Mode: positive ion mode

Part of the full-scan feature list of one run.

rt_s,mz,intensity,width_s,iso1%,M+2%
630,145.955,6.1e1,136,-,-
630,140.951,2.3e1,23,-,-
633,139.989,4.1e1,90,-,-
634,243.884,2.6e1,21,-,-
634,100.957,2.1e1,10,-,-
640,140.957,2.7e1,10,-,-
649,184.986,5.8e1,89,-,-
649,141.960,4.2e1,28,-,-
650,112.017,5.4e1,11,-,-
657,140.990,4.4e1,7,-,-
660,243.887,3.0e1,6,-,-
663,187.928,2.2e1,6,-,-
664,142.988,2.3e1,11,-,-
668,140.993,5.3e1,16,-,-
668,243.888,3.0e1,7,-,-
671,100.958,2.1e1,46,-,-
672,140.988,5.9e1,13,-,-
672,182.966,2.5e1,10,-,-
673,112.016,4.8e1,15,-,-
673,140.955,2.5e1,15,-,-
675,101.966,4.3e1,112,-,-
677,187.924,2.8e1,27,-,-
680,111.018,1.2e2,9,-,-
684,135.970,2.0e1,45,-,-
685,145.957,4.3e1,10,-,-
685,182.963,3.1e1,32,-,-
689,112.017,5.6e1,8,-,-
691,145.954,5.6e1,13,-,-
692,184.925,2.4e1,20,-,-
694,140.991,5.0e1,21,-,-
696,186.978,3.6e1,11,-,-
698,140.996,5.1e1,10,-,-
699,243.885,3.4e1,24,-,-
700,184.989,5.2e1,13,-,-
700,243.889,3.1e1,14,-,-
709,113.965,5.5e1,98,-,-
712,112.015,2.4e1,10,-,-
713,140.996,4.7e1,10,-,-
713,187.925,2.3e1,53,-,-
715,528.411,3.2e1,10,-,-
716,484.386,2.9e1,9,-,-
719,440.357,2.4e1,6,33,-
720,158.964,2.8e1,10,-,-
720,396.330,2.0e1,8,-,-
721,484.377,2.2e1,7,-,-
723,140.993,5.9e1,34,-,-
723,133.976,4.6e1,90,-,-
723,139.986,3.3e1,12,-,-
727,141.962,4.5e1,6,-,-
727,186.981,3.1e1,7,-,-
731,111.019,1.4e2,4,-,-
731,112.017,5.7e1,5,-,-
732,140.954,2.9e1,6,-,-
735,186.974,2.4e1,7,-,-
738,141.959,3.1e1,18,-,-
739,186.984,3.2e1,7,-,-
743,158.963,2.6e1,38,-,-
744,111.019,1.4e2,10,-,-
744,100.012,6.8e1,478,-,-
745,112.016,6.7e1,6,-,-
747,139.990,3.5e1,67,-,-
748,297.085,3.7e1,7,-,-
749,145.956,5.5e1,120,-,-
750,371.103,8.2e1,8,33,21
751,149.024,6.4e1,11,-,-
753,141.963,3.0e1,8,-,-
753,279.159,2.5e1,12,-,-
754,101.010,4.2e1,100,-,-
757,186.976,2.2e1,7,-,-
767,117.961,6.1e1,70,-,-
768,184.986,6.0e1,74,-,-
774,101.966,3.5e1,104,-,-
777,112.016,4.7e1,5,-,-
778,186.982,2.7e1,10,-,-
778,250.867,2.1e1,18,-,-
781,117.961,6.2e1,50,-,-
786,140.993,5.0e1,16,-,-
787,141.960,2.9e1,10,-,-
788,139.987,3.3e1,11,-,-
794,140.997,4.0e1,10,-,-
799,138.979,5.7e1,5,-,-
803,142.991,2.2e1,18,-,-
804,243.886,4.6e1,120,-,-
804,139.989,3.1e1,36,-,-
804,141.957,2.2e1,27,-,-
806,138.981,4.7e1,8,-,-
807,182.961,3.6e1,7,-,-
807,186.980,2.9e1,6,14,-
808,639.283,1.5e2,9,52,17
809,112.017,5.3e1,5,-,-
810,111.018,1.2e2,5,-,-
814,145.956,4.5e1,10,-,-
815,133.975,4.7e1,50,-,-
816,186.976,2.8e1,10,-,-
817,182.964,4.1e1,81,-,-
820,138.979,5.3e1,50,-,-
820,790.584,3.2e1,19,-,-
820,245.882,2.1e1,38,-,-
824,570.461,3.5e1,11,-,-
825,526.428,3.2e1,10,-,-
826,746.568,6.5e1,16,41,-
827,702.539,6.5e1,29,44,-
829,658.509,6.6e1,10,-,-
830,101.507,4.3e1,55,-,-
832,615.488,2.3e1,6,-,-
834,111.018,1.3e2,11,-,-
834,112.017,5.8e1,10,-,-
834,145.956,3.8e1,40,-,-
834,139.991,2.4e1,8,-,-
835,659.520,2.6e1,7,-,-
835,142.996,2.5e1,8,-,-
835,186.977,2.3e1,13,-,-
836,570.463,6.9e1,16,-,-
837,790.595,2.9e1,20,41,-
840,570.457,6.8e1,30,-,-
840,526.432,5.7e1,11,25,-
841,463.133,1.0e2,6,49,32
841,371.104,8.6e1,4,-,-
841,297.082,6.1e1,7,-,-
841,223.066,3.9e1,6,-,-
841,167.056,2.3e1,7,-,-
842,445.121,2.0e2,6,-,-
842,494.175,9.0e1,6,-,-
842,446.117,6.1e1,8,-,-
842,485.122,3.4e1,5,-,-
842,496.172,2.9e1,6,-,-
842,373.100,2.6e1,8,-,-
842,186.987,2.0e1,5,-,-
843,117.962,4.6e1,22,-,-
844,438.376,2.2e1,7,-,-
845,184.984,3.9e1,18,-,-
848,658.517,6.8e1,26,40,15
849,614.485,6.2e1,15,-,-
849,615.496,3.4e1,19,-,-
849,427.379,2.6e1,9,-,-
851,243.888,3.5e1,11,-,-
852,184.988,3.4e1,16,-,-
854,117.961,3.3e1,6,-,-
856,526.435,5.7e1,9,-,-
859,139.989,2.4e1,19,-,-
862,133.976,2.4e1,6,-,-
864,702.538,3.0e1,19,-,-
866,655.280,3.3e1,7,41,-
867,145.957,3.1e1,8,-,-
874,256.264,1.4e2,4,-,-
884,245.882,2.5e1,8,-,-
887,270.280,8.8e1,5,18,-
890,282.280,1.8e2,5,-,-
890,685.282,2.9e1,6,-,-
891,702.220,4.5e1,6,-,-
891,283.277,3.8e1,9,-,-
891,716.218,3.0e1,6,-,-
892,702.210,3.5e1,7,-,-
894,658.523,2.3e1,11,-,-
894,716.241,2.1e1,12,-,-
899,245.880,3.0e1,16,-,-
899,140.994,2.4e1,5,-,-
900,243.885,5.4e1,47,-,-
902,1241.536,5.6e1,3,-,-
902,117.962,4.3e1,9,-,-
903,621.271,1.8e3,5,42,10
903,620.265,4.4e2,6,-,-
903,677.190,4.7e1,4,-,-
903,526.430,2.8e1,24,-,-
903,679.184,2.6e1,5,-,-
903,644.253,2.5e1,6,-,-
904,243.883,5.8e1,7,-,-
904,112.017,4.3e1,5,-,-
904,111.521,2.2e1,7,-,-
905,702.530,2.1e1,10,-,-
906,182.964,4.8e1,60,-,-
908,138.979,5.7e1,30,-,-
908,101.967,2.6e1,39,-,-
909,113.965,3.1e1,31,-,-
909,614.490,2.8e1,12,-,-
910,133.976,3.5e1,26,-,-
910,223.989,2.1e1,9,-,-
911,145.957,3.4e1,41,-,-
911,245.883,2.6e1,12,-,-
912,526.437,2.6e1,8,-,-
912,536.169,2.1e1,13,-,-
913,117.962,4.1e1,9,-,-
913,658.515,2.8e1,21,-,-
913,139.987,2.3e1,19,-,-
915,115.965,1.2e2,43,-,-
915,669.292,9.8e1,6,-,-
916,621.270,3.6e2,5,40,12
916,371.104,2.0e2,6,-,-
916,101.010,4.3e1,22,-,-
917,554.179,3.1e2,4,-,-
917,568.191,1.5e2,5,-,-
917,556.176,1.1e2,5,-,-
917,569.194,9.8e1,4,-,-
917,519.143,9.4e1,5,-,-
917,537.157,8.6e1,4,-,-
917,373.100,8.4e1,4,-,-
917,538.154,4.5e1,7,-,-
917,521.136,3.3e1,7,-,-
917,147.935,2.8e1,30,-,-
917,526.430,2.5e1,8,32,-
